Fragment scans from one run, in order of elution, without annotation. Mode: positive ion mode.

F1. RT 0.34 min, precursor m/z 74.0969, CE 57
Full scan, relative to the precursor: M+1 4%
intense (above 50% of base peak)	74.0970
faint (below 15%)	50.7829

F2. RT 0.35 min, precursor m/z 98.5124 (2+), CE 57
intense (above 50% of base peak)	56.9429	72.9378
moderate (15-50%)	55.9350	87.0045	90.9482	113.9640
faint (below 15%)	57.9354	57.9434	62.7630	96.0099	108.9590	117.5977	131.9737	185.2012

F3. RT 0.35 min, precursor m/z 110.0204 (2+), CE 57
intense (above 50% of base peak)	87.0046
moderate (15-50%)	113.9640	131.9745
faint (below 15%)	52.6295	55.9465	56.8296	61.5318	63.3842	72.9377	77.9994	96.0099	111.8873	116.6936	118.4465	151.6662	162.4606

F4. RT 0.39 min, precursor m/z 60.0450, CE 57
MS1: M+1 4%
intense (above 50% of base peak)	60.0450
faint (below 15%)	60.0814

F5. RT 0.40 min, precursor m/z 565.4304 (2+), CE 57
intense (above 50% of base peak)	164.9847	341.3055
moderate (15-50%)	81.0704	85.1017	88.9689	90.9482	95.0860	97.1016	109.1016	146.9742	267.2686	337.1826	355.1931	357.2091	375.2201	386.2753	413.2352	431.2462	487.2729	505.2830
faint (below 15%)	83.0860	116.9637	123.1171	253.1456	335.1657	342.3088	697.5084	753.5368

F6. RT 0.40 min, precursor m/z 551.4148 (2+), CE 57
intense (above 50% of base peak)	95.0859	164.9848	313.2734	341.3055
moderate (15-50%)	81.0705	83.0861	85.1017	88.9688	90.9481	97.1016	109.1014	116.9635	146.9740	239.2372	267.2682	329.1777	355.1936	357.2089	372.2597	375.2186	385.2030	403.2147	413.2355	431.2460	487.2718	505.2817	725.5054
faint (below 15%)	651.4615

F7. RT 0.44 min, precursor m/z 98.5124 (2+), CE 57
intense (above 50% of base peak)	56.9429	72.9379
moderate (15-50%)	55.9351	90.9482
faint (below 15%)	50.3642	56.4573	67.5271	70.0660	113.9647	118.4413

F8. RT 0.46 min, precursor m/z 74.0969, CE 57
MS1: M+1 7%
intense (above 50% of base peak)	74.0970
faint (below 15%)	56.0500	57.0342	57.0706

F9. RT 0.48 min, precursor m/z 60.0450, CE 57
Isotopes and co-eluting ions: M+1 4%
intense (above 50% of base peak)	60.0450
faint (below 15%)	60.0815

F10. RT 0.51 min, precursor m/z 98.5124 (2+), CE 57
intense (above 50% of base peak)	56.9428	72.9377	90.9481
moderate (15-50%)	55.9349	70.0657	87.0043	113.9640
faint (below 15%)	52.3321	55.0548	68.2585	70.6912	81.0340	128.0890	131.9742	183.8703

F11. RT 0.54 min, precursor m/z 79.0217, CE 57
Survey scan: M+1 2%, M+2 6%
intense (above 50% of base peak)	63.9983	79.0217
moderate (15-50%)	61.0112
faint (below 15%)	62.0191	62.9905

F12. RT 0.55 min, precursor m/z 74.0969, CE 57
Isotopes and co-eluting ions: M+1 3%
intense (above 50% of base peak)	74.0970
faint (below 15%)	56.0501	57.0340	57.0704

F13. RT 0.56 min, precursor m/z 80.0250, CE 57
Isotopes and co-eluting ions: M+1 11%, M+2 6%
intense (above 50% of base peak)	63.9983	65.0017	80.0250
moderate (15-50%)	62.0146	64.9978	80.0211
faint (below 15%)	62.0107	62.9905	63.0185	63.0224

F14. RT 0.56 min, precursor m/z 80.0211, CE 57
intense (above 50% of base peak)	63.9983	65.0016	80.0251
moderate (15-50%)	62.0146	64.9978	80.0211
faint (below 15%)	62.0107	62.9905	63.0185	63.0224

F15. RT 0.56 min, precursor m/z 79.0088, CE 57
intense (above 50% of base peak)	63.9983
moderate (15-50%)	61.0112
faint (below 15%)	62.0191	62.9905

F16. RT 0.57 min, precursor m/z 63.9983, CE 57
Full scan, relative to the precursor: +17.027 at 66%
intense (above 50% of base peak)	63.9983
faint (below 15%)	59.9671	59.9964	62.1505

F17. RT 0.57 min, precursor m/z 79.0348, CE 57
intense (above 50% of base peak)	63.9983
moderate (15-50%)	61.0113
faint (below 15%)	62.0191	62.9905

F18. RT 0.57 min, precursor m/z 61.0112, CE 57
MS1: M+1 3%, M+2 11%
intense (above 50% of base peak)	61.0113
faint (below 15%)	59.9670

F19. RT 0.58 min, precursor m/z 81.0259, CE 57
intense (above 50% of base peak)	65.9941
moderate (15-50%)	63.0070
faint (below 15%)	64.0149	64.9863

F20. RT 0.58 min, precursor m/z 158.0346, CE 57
intense (above 50% of base peak)	79.0217	80.0251
moderate (15-50%)	63.9983	80.0209
faint (below 15%)	61.0111	62.0146	64.9977	65.0017	94.0657	95.0496	105.0454	140.0529

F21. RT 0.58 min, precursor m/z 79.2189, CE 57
intense (above 50% of base peak)	63.9983
moderate (15-50%)	61.0112
faint (below 15%)	62.0191	62.9905

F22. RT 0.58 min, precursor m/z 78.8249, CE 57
intense (above 50% of base peak)	63.9983
moderate (15-50%)	61.0112
faint (below 15%)	62.0191	62.9905

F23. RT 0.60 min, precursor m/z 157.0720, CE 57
intense (above 50% of base peak)	79.0217
moderate (15-50%)	63.9983
faint (below 15%)	61.0112

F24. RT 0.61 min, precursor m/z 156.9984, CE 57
intense (above 50% of base peak)	79.0218
moderate (15-50%)	63.9984
faint (below 15%)	61.0113

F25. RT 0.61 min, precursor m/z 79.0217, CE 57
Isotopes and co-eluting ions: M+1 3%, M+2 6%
intense (above 50% of base peak)	63.9983	79.0217
moderate (15-50%)	61.0112
faint (below 15%)	62.0191	62.9905

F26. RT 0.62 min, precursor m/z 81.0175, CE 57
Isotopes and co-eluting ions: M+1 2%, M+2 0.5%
intense (above 50% of base peak)	65.9941	81.0175
moderate (15-50%)	63.0070
faint (below 15%)	64.0149	64.9862

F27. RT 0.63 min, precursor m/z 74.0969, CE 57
intense (above 50% of base peak)	74.0970
faint (below 15%)	56.0502	57.0704

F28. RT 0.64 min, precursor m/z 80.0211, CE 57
intense (above 50% of base peak)	63.9983	64.9978	65.0017
moderate (15-50%)	62.0146	80.0210
faint (below 15%)	62.0107	62.9906	63.0185	63.0224

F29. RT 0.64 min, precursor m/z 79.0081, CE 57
intense (above 50% of base peak)	63.9983
moderate (15-50%)	61.0112
faint (below 15%)	62.0191	62.9905

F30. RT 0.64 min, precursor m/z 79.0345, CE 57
intense (above 50% of base peak)	63.9983
moderate (15-50%)	61.0113
faint (below 15%)	62.0191	62.9905

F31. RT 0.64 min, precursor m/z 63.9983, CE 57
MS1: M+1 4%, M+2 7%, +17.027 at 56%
intense (above 50% of base peak)	63.9983
faint (below 15%)	59.9670

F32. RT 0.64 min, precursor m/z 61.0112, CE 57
intense (above 50% of base peak)	61.0113
faint (below 15%)	59.9670	61.0400

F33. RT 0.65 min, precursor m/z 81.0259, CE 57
intense (above 50% of base peak)	65.9941
moderate (15-50%)	63.0070
faint (below 15%)	64.0149	64.9863

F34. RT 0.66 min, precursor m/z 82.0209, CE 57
intense (above 50% of base peak)	65.9941	82.0208
moderate (15-50%)	64.0104	66.9975
faint (below 15%)	62.0146	64.9864	65.0182

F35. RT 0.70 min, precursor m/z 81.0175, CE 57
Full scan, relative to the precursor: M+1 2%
intense (above 50% of base peak)	65.9941	81.0175
moderate (15-50%)	63.0070
faint (below 15%)	64.0149	64.9863

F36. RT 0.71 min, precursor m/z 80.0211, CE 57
intense (above 50% of base peak)	63.9983	64.9977	65.0017
moderate (15-50%)	62.0146	80.0209
faint (below 15%)	62.0106	62.9905	63.0184	63.0224

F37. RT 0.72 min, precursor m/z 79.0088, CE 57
intense (above 50% of base peak)	63.9983
moderate (15-50%)	61.0112
faint (below 15%)	62.0191	62.9905

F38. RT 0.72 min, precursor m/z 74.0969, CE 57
intense (above 50% of base peak)	74.0970
faint (below 15%)	56.0500	57.0339	57.0704

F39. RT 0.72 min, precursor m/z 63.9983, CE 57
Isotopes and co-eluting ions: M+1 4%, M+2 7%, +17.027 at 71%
intense (above 50% of base peak)	63.9984
faint (below 15%)	52.4684	59.9671	62.0599

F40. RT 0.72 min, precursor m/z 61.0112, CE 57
intense (above 50% of base peak)	61.0113
faint (below 15%)	54.5246

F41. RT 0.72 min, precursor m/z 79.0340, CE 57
intense (above 50% of base peak)	63.9983
moderate (15-50%)	61.0112
faint (below 15%)	62.0190	62.9905

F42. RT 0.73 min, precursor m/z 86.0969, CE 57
intense (above 50% of base peak)	69.0341
moderate (15-50%)	86.0969
faint (below 15%)	68.0501	69.0704

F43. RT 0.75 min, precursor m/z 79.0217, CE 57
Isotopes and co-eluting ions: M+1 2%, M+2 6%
intense (above 50% of base peak)	63.9983	79.0217
moderate (15-50%)	61.0113
faint (below 15%)	62.0191	62.9905

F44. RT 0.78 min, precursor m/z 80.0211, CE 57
intense (above 50% of base peak)	63.9983	64.9977	65.0017
moderate (15-50%)	62.0107	62.0146	80.0210
faint (below 15%)	62.9905	63.0185	63.0224

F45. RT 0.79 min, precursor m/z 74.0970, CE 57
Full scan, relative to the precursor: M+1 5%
intense (above 50% of base peak)	74.0970
faint (below 15%)	56.0502	57.0705

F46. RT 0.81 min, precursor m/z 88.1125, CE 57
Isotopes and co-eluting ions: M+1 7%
intense (above 50% of base peak)	88.1125
faint (below 15%)	70.0656	71.0498

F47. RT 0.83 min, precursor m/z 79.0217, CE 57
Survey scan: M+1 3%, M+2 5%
intense (above 50% of base peak)	63.9983	79.0217
moderate (15-50%)	61.0112
faint (below 15%)	62.0191	62.9905

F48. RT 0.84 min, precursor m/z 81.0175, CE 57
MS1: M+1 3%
intense (above 50% of base peak)	65.9941	81.0175
moderate (15-50%)	63.0070
faint (below 15%)	64.0149	64.9863

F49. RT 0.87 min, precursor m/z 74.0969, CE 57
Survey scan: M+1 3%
intense (above 50% of base peak)	74.0970
faint (below 15%)	56.0500	57.0705

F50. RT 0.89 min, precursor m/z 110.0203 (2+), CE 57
intense (above 50% of base peak)	87.0045
moderate (15-50%)	100.0809	113.9642	131.9747
faint (below 15%)	51.1458	56.6409	57.5175	66.0347	67.0420	69.0455	72.9378	74.0771	82.0658	96.0099

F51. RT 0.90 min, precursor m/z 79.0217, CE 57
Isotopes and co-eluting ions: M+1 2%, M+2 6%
intense (above 50% of base peak)	63.9983	79.0217
moderate (15-50%)	61.0113
faint (below 15%)	62.0191	62.9905

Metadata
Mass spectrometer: Thermo Q Exactive HF hybrid Orbitrap
Run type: medium control
Material: bacterial growth medium
Treatment: Linezolid
Medium: Brain Heart Infusion
Dose: 20 µM
Data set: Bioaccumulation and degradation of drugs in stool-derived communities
